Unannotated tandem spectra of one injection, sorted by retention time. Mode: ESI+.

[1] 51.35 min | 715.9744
ProductMz	I(rel)
384.775	0.78
399.717	0.23
426.758	0.73
441.681	0.35
468.815	0.39
469.122	0.38
483.894	0.32
510.867	1.00
514.616	0.25
521.852	0.22
542.843	0.24
578.920	0.40
591.900	0.21
605.917	0.25

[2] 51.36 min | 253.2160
ProductMz	I(rel)
56.942	0.66
58.946	0.25
68.963	0.25
81.092	0.37
84.994	0.28
95.055	0.43
97.072	0.27
98.978	0.80
109.036	0.31
123.098	0.38
141.107	0.75
179.106	0.37
197.063	1.00
228.913	0.60

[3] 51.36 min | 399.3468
ProductMz	I(rel)
56.978	0.22
71.105	0.14
88.054	1.00
101.033	0.18
102.034	0.14
111.094	0.12
129.013	0.17
199.015	0.16
249.158	0.23
267.223	0.27
277.069	0.11
356.990	0.16
358.943	0.14
372.772	0.35

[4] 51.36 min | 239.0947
ProductMz	I(rel)
56.904	0.39
68.975	0.25
81.025	0.18
89.127	0.26
91.981	0.21
96.970	0.25
102.118	0.50
103.140	0.74
106.061	0.27
158.150	0.25
166.052	0.21
198.031	0.27
211.936	0.23
222.142	1.00

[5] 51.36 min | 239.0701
ProductMz	I(rel)
45.000	0.31
57.070	0.34
71.021	0.10
72.994	0.24
81.018	0.10
89.099	0.33
90.948	0.42
95.008	0.16
102.088	1.00
104.996	0.30
123.121	0.13
133.045	0.13
162.961	0.10
221.046	0.58

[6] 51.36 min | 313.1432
ProductMz	I(rel)
54.911	0.92
56.987	0.41
71.104	0.30
81.006	0.38
90.992	0.80
92.052	0.49
110.992	0.24
121.091	0.60
139.084	0.98
148.964	1.00
150.917	0.33
203.125	0.81
225.072	0.28
226.037	0.96

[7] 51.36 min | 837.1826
ProductMz	I(rel)
102.094	1.00
183.787	0.20
184.102	0.47
356.165	0.09
357.001	0.20
467.858	0.19
470.783	0.10
473.135	0.10
510.045	0.21
528.264	0.14
552.040	0.55
583.228	0.09
583.942	0.22
654.532	0.12

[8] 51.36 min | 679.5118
ProductMz	I(rel)
102.102	0.15
168.873	0.11
228.209	0.20
283.290	0.18
295.165	0.11
452.062	0.18
452.451	0.18
472.007	0.25
529.105	0.18
541.151	0.11
555.723	0.35
562.520	0.22
601.514	0.14
661.513	1.00

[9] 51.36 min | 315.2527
ProductMz	I(rel)
54.934	0.80
56.951	1.00
71.083	0.36
85.082	0.33
87.994	0.25
102.129	0.48
107.080	0.23
138.991	0.36
140.007	0.30
149.033	0.23
158.992	0.28
203.006	0.28
204.240	0.30
216.148	0.36

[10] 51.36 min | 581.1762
ProductMz	I(rel)
122.932	0.21
197.067	0.64
353.922	0.48
381.675	0.76
382.086	0.32
396.020	0.39
412.197	0.85
423.754	0.81
424.076	0.50
465.955	0.82
497.812	0.19
507.978	1.00
540.256	0.23
550.062	0.38

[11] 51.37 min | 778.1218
ProductMz	I(rel)
88.094	0.38
102.101	1.00
428.887	0.39
443.770	0.52
469.783	0.39
470.851	0.60
485.817	0.24
513.035	0.53
516.871	0.41
539.911	0.27
543.753	0.27
544.878	0.77
580.818	0.71
718.037	0.47

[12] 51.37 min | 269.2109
ProductMz	I(rel)
54.917	0.30
57.049	0.12
68.938	0.05
71.100	0.03
81.015	0.05
83.071	0.07
85.052	0.03
99.108	1.00
213.160	0.04

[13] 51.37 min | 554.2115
ProductMz	I(rel)
223.140	0.15
239.065	0.16
241.012	0.17
354.960	0.25
356.865	0.21
357.687	0.48
385.037	0.25
386.035	0.78
426.920	0.15
427.668	1.00
428.084	0.28
469.917	0.74
511.710	0.28
512.097	0.23

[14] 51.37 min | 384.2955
ProductMz	I(rel)
56.957	0.46
58.996	1.00
71.014	0.25
88.003	0.50
95.030	0.25
102.136	0.72
117.113	0.59
174.888	0.22
303.374	0.47
328.162	0.26
338.233	0.42
356.674	0.79
357.015	0.36
367.291	0.29

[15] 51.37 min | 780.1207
ProductMz	I(rel)
88.104	1.00
102.118	0.17
184.074	0.71
355.161	0.10
424.771	0.17
473.028	0.09
508.969	0.15
523.843	0.11
551.031	0.53
575.516	0.11
582.983	0.32
583.465	0.11
597.513	0.21
721.447	0.21

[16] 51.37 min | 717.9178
ProductMz	I(rel)
386.672	0.20
400.653	0.31
428.467	0.21
428.867	0.41
442.843	0.24
470.692	0.38
471.079	0.22
484.787	0.38
486.042	0.22
512.933	0.69
523.884	1.00
565.953	0.45
580.947	0.27
607.984	0.59

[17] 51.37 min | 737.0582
ProductMz	I(rel)
88.092	0.17
102.122	1.00
356.761	0.16
384.855	0.19
400.870	0.14
426.688	0.40
468.713	0.18
469.068	0.20
483.891	0.14
511.002	0.48
525.994	0.32
552.955	0.50
585.048	0.31
659.034	0.20

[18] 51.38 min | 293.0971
ProductMz	I(rel)
56.999	0.14
58.925	0.15
71.023	0.08
83.047	0.07
101.028	1.00
107.053	0.07
109.006	0.06
122.986	0.71
130.968	0.06
149.018	0.21
162.844	0.06
196.972	0.09
233.293	0.06
251.061	0.06

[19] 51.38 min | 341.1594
ProductMz	I(rel)
56.981	0.20
68.945	0.04
71.103	0.07
73.031	0.84
74.939	0.03
81.033	0.10
84.965	0.03
91.069	0.88
99.027	1.00
123.036	0.04
136.983	0.04
225.051	0.06
298.840	0.06
325.065	0.33

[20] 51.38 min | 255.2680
ProductMz	I(rel)
54.950	0.22
56.959	1.00
69.092	0.48
71.058	0.43
82.988	0.56
95.120	0.29
97.060	0.40
111.142	0.21
113.991	0.32
121.108	0.25
134.963	0.21
142.030	0.43
195.223	0.21
199.153	0.33

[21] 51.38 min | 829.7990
ProductMz	I(rel)
80.928	0.05
88.121	0.05
96.135	0.04
184.030	0.45
185.061	0.06
299.082	0.06
437.987	0.05
523.553	0.49
563.631	0.06
570.581	1.00
571.024	0.08
646.587	0.10
770.535	0.05
793.973	0.04

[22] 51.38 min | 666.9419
ProductMz	I(rel)
109.079	0.07
123.134	0.06
147.110	0.09
149.099	0.09
161.075	0.19
175.096	0.06
259.233	0.09
369.364	1.00
500.900	0.14
515.549	0.09
515.954	0.06
542.963	0.18
624.615	0.07
624.932	0.10

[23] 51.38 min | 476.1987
ProductMz	I(rel)
88.036	0.97
142.064	1.00
150.054	0.38
223.049	0.54
224.939	0.43
226.989	0.50
228.054	0.56
240.154	0.42
241.137	0.83
296.039	0.46
296.977	0.38
298.217	0.70
301.845	0.42
371.954	0.46

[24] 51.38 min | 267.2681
ProductMz	I(rel)
56.994	1.00
69.026	0.29
81.047	0.24
94.979	0.33
97.032	0.26
99.037	0.25
109.056	0.24
123.104	0.23
133.062	0.19
149.008	0.19
151.124	0.20
165.041	0.16
169.144	0.15
207.145	0.19

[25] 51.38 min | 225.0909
ProductMz	I(rel)
54.967	1.00
72.954	0.23
83.037	0.54

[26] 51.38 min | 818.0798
ProductMz	I(rel)
184.040	1.00
185.088	0.21
356.798	0.18
426.864	0.20
468.968	0.26
470.798	0.21
484.099	0.28
510.845	0.23
525.975	0.33
552.851	0.93
553.386	0.47
568.925	0.26
581.071	0.19
585.059	0.26

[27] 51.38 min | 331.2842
ProductMz	I(rel)
56.966	0.13
71.067	0.18
81.016	0.18
85.024	0.14
88.125	0.17
91.013	0.13
95.017	0.20
99.061	1.00
108.962	0.10
117.062	0.12
123.032	0.10
228.861	0.13
229.215	0.14
313.073	0.16

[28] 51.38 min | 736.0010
ProductMz	I(rel)
88.104	0.16
102.112	1.00
383.782	0.04
425.865	0.07
467.794	0.08
485.761	0.05
511.767	0.05
514.851	0.04
552.002	0.15
552.413	0.06
575.344	0.04
584.025	0.08
600.840	0.05
620.862	0.07

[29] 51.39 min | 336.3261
ProductMz	I(rel)
57.012	0.47
71.066	0.37
85.082	0.43
88.107	1.00
89.026	0.74
97.029	0.54
109.112	0.38
121.028	0.55
123.129	0.39
148.981	0.56
151.150	0.38
198.160	0.39
301.162	0.58
319.237	0.65

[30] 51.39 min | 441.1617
ProductMz	I(rel)
58.933	0.32
88.038	1.00
99.003	0.56
99.940	0.13
100.985	0.06
102.045	0.29
117.116	0.10
353.022	0.07
355.135	0.06
357.752	0.34
371.340	0.13
371.733	0.48
399.946	0.06
400.277	0.10

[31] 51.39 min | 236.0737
ProductMz	I(rel)
56.994	0.85
58.032	0.19
58.944	0.11
95.010	0.35
102.078	0.28
104.985	0.13
121.136	0.08
140.973	0.34
159.052	0.11
176.205	0.10
179.130	0.25
180.115	0.60
218.172	0.10
219.051	1.00

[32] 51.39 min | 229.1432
ProductMz	I(rel)
54.920	0.25
56.931	0.11
69.038	0.50
83.008	0.11
88.077	0.16
95.097	0.15
99.028	0.12
100.089	1.00
105.078	0.18
107.996	0.10
109.047	0.12
114.122	0.15
115.032	0.18
151.016	0.25

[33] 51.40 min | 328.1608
ProductMz	I(rel)
56.940	0.09
73.037	0.10
91.077	0.10
97.015	0.04
99.005	0.17
102.092	0.10
221.102	0.82
224.959	0.36
226.924	0.04
234.072	0.04
239.088	1.00
243.881	0.05
251.109	0.03
268.128	0.04

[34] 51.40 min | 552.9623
ProductMz	I(rel)
221.049	0.03
239.114	0.04
240.176	0.04
241.055	0.04
356.667	0.20
357.147	0.09
383.710	0.04
384.729	1.00
425.722	0.05
426.818	0.64
468.911	0.42
510.916	0.19

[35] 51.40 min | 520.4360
ProductMz	I(rel)
60.055	0.03
88.054	0.12
102.110	1.00
159.162	0.03
184.080	0.22
264.289	0.04
311.999	0.03
383.216	0.03
502.443	0.06

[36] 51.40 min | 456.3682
ProductMz	I(rel)
56.942	0.26
58.996	0.29
74.039	0.84
88.061	1.00
142.111	0.26
201.167	0.24
204.065	0.22
230.866	0.24
231.962	0.62
238.923	0.19
240.872	0.45
243.042	0.23
314.102	0.19
356.699	0.52

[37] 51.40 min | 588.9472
ProductMz	I(rel)
357.058	0.19
357.437	0.28
357.839	0.95
358.416	0.22
371.695	0.56
372.662	0.82
399.334	0.31
399.799	0.86
441.814	1.00
442.173	0.52
455.735	0.19
456.773	0.25
457.129	0.26
483.918	0.32

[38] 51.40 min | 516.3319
ProductMz	I(rel)
88.094	0.38
89.092	0.12
102.073	1.00
119.114	0.09
202.246	0.03
355.334	0.08
362.795	0.03

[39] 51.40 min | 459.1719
ProductMz	I(rel)
149.008	0.72
150.060	0.34
166.982	0.83
221.034	0.51
222.069	0.48
224.920	0.71
226.069	0.77
228.010	0.42
238.997	0.68
239.955	0.85
281.053	0.36
299.153	0.49
299.956	1.00
383.247	0.34

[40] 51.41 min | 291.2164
ProductMz	I(rel)
56.959	0.43
58.977	0.16
69.043	0.07
81.105	0.10
104.945	0.28
120.982	1.00
175.055	0.10
179.035	0.13
189.050	0.11
197.010	0.65
213.117	0.12
245.152	0.08
245.850	0.08
273.059	0.17

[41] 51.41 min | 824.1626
ProductMz	I(rel)
82.933	0.52
88.067	0.77
184.110	0.41
468.847	0.57
508.751	0.32
510.897	0.57
525.958	0.33
526.566	0.59
537.691	0.27
552.789	0.66
553.266	0.78
584.937	1.00
667.961	0.36
693.077	0.26

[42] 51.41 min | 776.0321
ProductMz	I(rel)
102.073	0.93
387.773	0.34
428.797	0.54
443.794	0.30
471.770	0.62
480.697	0.31
483.002	0.32
513.704	0.78
514.085	0.52
516.692	0.38
518.016	0.41
545.961	0.50
581.943	1.00
609.015	0.42

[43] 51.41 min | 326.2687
ProductMz	I(rel)
56.998	0.07
58.967	0.34
71.047	0.08
85.055	0.03
88.105	0.09
117.113	0.04
121.086	0.07
165.199	0.04
183.141	0.08
242.040	1.00
284.170	0.04

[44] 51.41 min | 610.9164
ProductMz	I(rel)
148.970	0.08
221.176	0.16
222.152	0.09
238.998	0.10
240.166	0.09
285.002	0.14
286.002	0.14
299.013	0.08
299.943	0.11
354.930	0.49
355.329	0.12
356.210	1.00
416.162	0.11
426.774	0.09

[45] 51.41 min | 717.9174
ProductMz	I(rel)
184.040	0.47
428.122	0.19
429.765	0.41
442.899	0.26
443.796	0.37
471.954	0.40
486.754	0.20
496.743	0.31
513.906	0.45
524.980	1.00
540.847	0.19
545.875	0.31
567.014	0.35
702.069	0.28

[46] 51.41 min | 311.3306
ProductMz	I(rel)
56.977	0.06
59.022	0.03
69.059	0.06
71.011	0.04
73.074	0.21
90.991	0.14
97.024	0.04
221.043	0.76
225.054	0.38
226.874	0.06
238.987	1.00

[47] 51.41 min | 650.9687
ProductMz	I(rel)
357.653	0.75
372.876	0.27
396.710	0.37
397.749	0.24
400.179	0.27
441.732	0.43
465.817	0.34
481.020	0.36
497.735	0.21
498.919	0.34
507.924	0.41
522.424	0.17
523.039	0.46
550.118	1.00

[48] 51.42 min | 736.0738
ProductMz	I(rel)
73.956	0.16
88.101	0.18
102.114	1.00
383.397	0.05
383.877	0.07
425.696	0.08
467.964	0.10
482.864	0.05
509.890	0.06
512.945	0.04
524.921	0.09
551.968	0.18
584.016	0.13
618.699	0.03

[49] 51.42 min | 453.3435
ProductMz	I(rel)
71.104	0.12
125.068	0.19
149.194	0.19
209.061	0.23
226.218	0.21
317.165	0.11
327.201	0.11
336.298	0.21
355.664	0.14
393.111	0.18
411.419	0.12
417.333	0.35
435.024	0.29
435.441	1.00

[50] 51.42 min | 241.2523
ProductMz	I(rel)
54.925	0.58
56.999	1.00
68.949	0.96
71.024	0.26
83.082	0.75
95.025	0.39
97.060	0.61
99.992	0.34
105.126	0.62
109.052	0.56
125.028	0.39
156.984	0.24
213.224	0.27
223.058	0.72

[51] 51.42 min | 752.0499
ProductMz	I(rel)
88.112	1.00
89.031	0.10
97.078	0.06
129.165	0.07
383.332	0.08
441.956	0.06
449.210	0.07
451.414	0.07
552.003	0.07
558.014	0.06
567.989	0.07
612.300	0.05
621.995	0.07
708.405	0.09

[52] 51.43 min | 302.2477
ProductMz	I(rel)
68.937	0.03
81.058	0.06
93.037	0.04
99.020	1.00
101.975	0.05
109.038	0.06
121.093	0.03
123.019	0.04
141.053	0.05
162.963	0.07
213.073	0.17

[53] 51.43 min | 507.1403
ProductMz	I(rel)
88.959	0.10
103.968	0.10
122.846	0.62
124.015	0.36
273.294	0.09
367.934	0.12
381.837	1.00
395.884	0.09
405.933	0.08
412.252	0.15
419.935	0.15
423.901	0.22
448.189	0.08
466.189	0.22

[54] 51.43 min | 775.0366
ProductMz	I(rel)
314.226	0.39
315.300	1.00
383.368	0.11
383.679	0.11
425.836	0.26
482.786	0.12
509.156	0.09
509.972	0.27
513.943	0.15
541.866	0.26
563.863	0.13
577.929	0.08
590.837	0.13
714.837	0.09

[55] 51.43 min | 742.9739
ProductMz	I(rel)
102.058	0.33
184.009	0.84
383.444	0.24
411.901	0.54
453.856	0.63
467.855	0.23
483.438	0.24
495.800	0.63
510.521	0.23
510.919	1.00
537.730	0.58
538.060	0.82
619.996	0.96
701.080	0.28

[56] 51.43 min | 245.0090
ProductMz	I(rel)
54.954	0.59
57.073	0.40
69.072	0.33
82.969	0.80
98.980	0.51
107.015	0.34
118.990	1.00
121.045	0.34
143.029	0.28
145.005	0.45
147.078	0.29
161.110	0.72
163.062	0.36
171.078	0.41

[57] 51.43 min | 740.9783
ProductMz	I(rel)
184.046	1.00
240.287	0.21
285.277	0.23
409.906	0.23
452.118	0.24
466.569	0.39
493.946	0.18
499.608	0.19
509.015	0.42
523.457	0.30
535.789	0.68
536.218	0.47
617.958	0.43
693.761	0.38

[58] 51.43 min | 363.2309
ProductMz	I(rel)
56.928	0.22
102.105	1.00
148.928	0.43
250.930	0.09

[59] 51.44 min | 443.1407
ProductMz	I(rel)
56.941	0.05
71.064	0.12
121.023	0.05
139.105	0.14
185.101	0.26
203.162	1.00
222.036	0.03
239.101	0.04

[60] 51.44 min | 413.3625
ProductMz	I(rel)
56.946	0.13
71.030	0.07
81.086	0.05
101.049	0.23
102.087	1.00
111.059	0.07
123.084	0.06
129.056	0.18
133.073	0.06
147.144	0.07
148.923	0.05
269.095	0.05
353.041	0.05
357.953	0.07

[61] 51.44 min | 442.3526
ProductMz	I(rel)
58.978	1.00
59.918	0.33
89.106	0.24
99.076	0.83
100.059	0.48
117.029	0.36
158.991	0.25
295.058	0.18
352.871	0.43
353.296	0.18
356.433	0.25
356.905	0.41
372.829	0.41
400.816	0.42

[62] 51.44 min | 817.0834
ProductMz	I(rel)
184.143	1.00
185.031	0.10
227.148	0.05
383.852	0.08
467.105	0.12
506.160	0.06
509.874	0.09
515.114	0.06
579.508	0.06
581.645	0.05
583.863	0.05
595.745	0.07
610.916	0.06
744.253	0.06

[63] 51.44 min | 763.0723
ProductMz	I(rel)
87.987	0.29
102.130	1.00
286.068	0.20
301.061	0.07
396.854	0.11
413.079	0.10
434.203	0.06
437.039	0.08
530.491	0.07
579.128	0.07
587.835	0.08
621.516	0.08
648.302	0.06
679.437	0.07

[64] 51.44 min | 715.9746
ProductMz	I(rel)
384.776	0.28
386.855	0.32
400.888	0.31
428.698	0.39
442.858	0.32
470.715	0.41
495.846	0.53
512.918	0.91
523.876	1.00
544.887	0.41
565.791	0.65
580.988	0.54
593.916	0.30
607.974	0.42

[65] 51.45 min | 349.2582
ProductMz	I(rel)
56.991	0.21
58.950	0.08
60.017	0.10
80.992	0.07
88.045	0.52
95.131	0.09
98.988	0.08
146.971	1.00
149.011	0.16
228.836	0.18
229.204	0.21
289.024	0.07
307.321	0.08
314.306	0.09

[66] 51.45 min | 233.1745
ProductMz	I(rel)
57.059	1.00
58.985	0.27
95.030	0.25
100.078	0.14
135.104	0.22
148.986	0.23
159.044	0.20
162.906	0.15
177.096	0.46
178.009	0.29
190.983	0.23
205.210	0.17
215.078	0.31
217.266	0.20

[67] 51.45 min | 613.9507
ProductMz	I(rel)
353.785	0.93
369.677	0.23
381.994	1.00
396.814	0.72
397.802	0.25
423.733	1.00
424.256	0.37
438.503	0.29
438.943	0.53
465.938	0.91
507.809	0.65
508.223	0.24
523.081	0.39
549.996	0.80

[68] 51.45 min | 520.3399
ProductMz	I(rel)
88.037	0.12
102.117	1.00
104.137	0.17
111.071	0.04
183.988	0.14
298.996	0.05
299.968	0.06
383.348	0.06

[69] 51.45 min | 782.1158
ProductMz	I(rel)
86.006	0.04
88.018	0.31
184.083	1.00
426.772	0.04
510.887	0.07
525.862	0.08
553.001	0.19
584.892	0.10

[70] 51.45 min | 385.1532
ProductMz	I(rel)
73.014	0.26
91.080	0.21
98.973	0.20
148.936	0.20
167.007	0.22
223.069	0.24
225.032	0.75
226.025	0.28
227.018	1.00
239.106	0.43
241.065	0.62
299.144	0.23
300.864	0.33
358.954	0.20

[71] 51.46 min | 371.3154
ProductMz	I(rel)
73.030	0.71
90.982	0.89
101.045	0.18
102.009	0.23
111.037	0.35
128.979	0.37
130.056	0.28
148.067	0.17
285.041	0.32
286.019	0.42
287.019	1.00
355.148	0.40
357.128	0.60
359.752	0.52

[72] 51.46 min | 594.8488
ProductMz	I(rel)
356.678	0.47
356.997	0.56
384.455	0.31
400.435	0.46
400.958	0.57
428.906	1.00
442.886	0.40
443.903	0.67
470.766	0.58
486.019	0.50
499.830	0.29
512.853	0.29
524.917	0.45
528.477	0.31

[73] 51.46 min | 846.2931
ProductMz	I(rel)
167.142	0.20
220.797	0.24
221.129	0.58
224.943	0.55
227.030	0.21
239.091	1.00
299.152	0.85
313.207	0.33
368.948	0.59
569.192	0.29
575.623	0.28
624.597	0.25
656.317	0.33
663.761	0.21

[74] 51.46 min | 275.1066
ProductMz	I(rel)
56.960	0.20
70.973	0.11
102.116	0.11
104.996	1.00
108.994	0.16
123.125	0.18
135.102	0.11
147.022	0.10
149.034	0.14
172.976	0.10
187.162	0.11
197.059	0.54
201.080	0.20
257.174	0.16

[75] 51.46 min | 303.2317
ProductMz	I(rel)
54.892	0.10
56.910	0.13
82.999	0.11
88.094	0.21
97.056	0.12
99.052	1.00
100.017	0.49
102.100	0.48
107.143	0.09
121.019	0.21
135.008	0.09
164.969	0.08
213.973	0.09
257.110	0.11

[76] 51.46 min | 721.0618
ProductMz	I(rel)
88.117	1.00
326.214	0.11
374.914	0.13
387.323	0.14
429.896	0.11
431.752	0.16
445.274	0.11
487.999	0.13
498.895	0.11
525.424	0.11
525.914	0.15
526.799	0.25
540.868	0.13
551.969	0.23

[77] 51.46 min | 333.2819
ProductMz	I(rel)
56.984	0.39
71.074	0.23
94.906	0.30
97.063	0.48
98.988	0.35
108.941	0.19
119.004	0.54
121.111	0.21
133.049	0.26
149.123	0.31
165.132	0.18
197.020	1.00
291.033	0.20
315.107	0.30

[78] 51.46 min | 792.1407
ProductMz	I(rel)
102.110	1.00
120.851	0.09
212.877	0.07
314.154	0.25
315.354	0.40
464.953	0.09
486.549	0.11
548.730	0.14
550.173	0.08
557.040	0.08
593.135	0.08
595.421	0.10
600.990	0.10
673.602	0.12

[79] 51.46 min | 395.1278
ProductMz	I(rel)
83.081	0.26
85.111	0.20
102.058	0.27
105.033	0.59
121.101	1.00
122.985	0.24
157.124	0.25
194.968	0.23
197.072	0.59
225.191	0.31
261.033	0.20
272.168	0.25
276.739	0.23
301.015	0.68

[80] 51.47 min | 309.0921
ProductMz	I(rel)
56.937	0.14
58.953	1.00
109.046	0.03
116.992	0.08
123.020	0.30
212.906	0.04
263.239	0.04

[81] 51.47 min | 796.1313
ProductMz	I(rel)
103.133	1.00
104.142	0.28
148.896	0.31
183.950	0.30
442.754	0.23
483.771	0.30
514.111	0.61
534.164	0.33
552.971	0.33
556.081	0.24
587.785	0.29
597.972	0.35
614.997	0.26
781.243	0.24

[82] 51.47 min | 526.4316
ProductMz	I(rel)
71.017	0.16
84.025	0.17
88.084	0.17
89.073	0.32
100.122	1.00
133.140	0.62
184.000	0.19
221.185	0.15
257.325	0.14
327.186	0.58
356.398	0.13
400.900	0.14
450.076	0.13
509.401	0.18

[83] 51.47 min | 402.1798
ProductMz	I(rel)
98.963	1.00
100.020	0.33
149.016	0.20
166.997	0.30
221.010	0.38
222.112	0.50
225.034	0.77
226.033	0.86
239.102	0.29
240.020	0.44
295.206	0.28
296.141	0.79
300.010	0.39
314.147	0.27

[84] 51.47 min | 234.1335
ProductMz	I(rel)
44.918	0.22
55.021	0.12
56.947	0.08
70.975	0.12
83.036	0.16
89.026	0.09
99.019	0.10
101.070	0.16
111.049	0.54
154.895	0.69
173.060	1.00
177.977	0.10
216.861	0.43
217.230	0.50

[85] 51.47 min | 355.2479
ProductMz	I(rel)
57.036	0.17
69.022	0.04
72.970	0.63
91.017	0.63
149.075	0.04
165.141	0.05
193.177	0.04
221.121	0.07
249.141	0.15
267.062	0.06
268.860	0.06
269.172	0.05
284.966	1.00
295.309	0.05

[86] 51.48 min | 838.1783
ProductMz	I(rel)
102.960	0.23
184.212	0.29
384.687	0.25
426.744	0.28
468.885	0.18
475.804	0.15
486.025	0.16
510.891	0.52
525.992	0.20
552.975	1.00
553.448	0.22
557.825	0.17
585.018	0.50
595.115	0.15

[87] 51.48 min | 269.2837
ProductMz	I(rel)
54.895	0.31
56.917	0.09
71.008	0.07
81.033	0.06
83.079	0.04
95.103	0.04
98.981	1.00
213.066	0.05

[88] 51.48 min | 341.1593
ProductMz	I(rel)
56.964	0.13
68.992	0.09
71.068	0.14
73.080	0.42
74.041	0.15
83.100	0.09
85.084	0.22
91.043	1.00
91.995	0.29
99.091	0.19
100.033	0.17
102.105	0.20
111.024	0.09
325.968	0.40

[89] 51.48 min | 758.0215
ProductMz	I(rel)
149.006	0.14
167.006	0.17
184.096	1.00
220.977	0.14
224.988	0.14
239.082	0.14
299.044	0.90
354.985	0.23
355.429	0.15
358.950	0.66
415.031	0.37
429.096	0.34
503.034	0.23
552.935	0.12

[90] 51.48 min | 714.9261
ProductMz	I(rel)
121.088	0.50
383.718	0.98
398.787	0.42
424.694	0.41
440.913	0.49
482.938	0.48
509.907	1.00
520.885	0.41
541.806	0.65
577.831	0.36
578.159	0.52
590.920	0.34
605.048	0.72
697.145	0.43

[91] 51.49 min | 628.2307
ProductMz	I(rel)
148.924	0.45
221.155	0.45
222.041	0.32
223.106	0.81
225.042	0.98
226.101	0.35
226.912	0.69
239.125	0.46
240.180	0.38
240.917	1.00
297.083	0.61
299.231	0.42
301.998	0.43
371.057	0.47

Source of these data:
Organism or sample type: Homo sapiens
MS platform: Orbitrap Eclipse
Method: MS/MS in quadrupole linear ion trap
Material: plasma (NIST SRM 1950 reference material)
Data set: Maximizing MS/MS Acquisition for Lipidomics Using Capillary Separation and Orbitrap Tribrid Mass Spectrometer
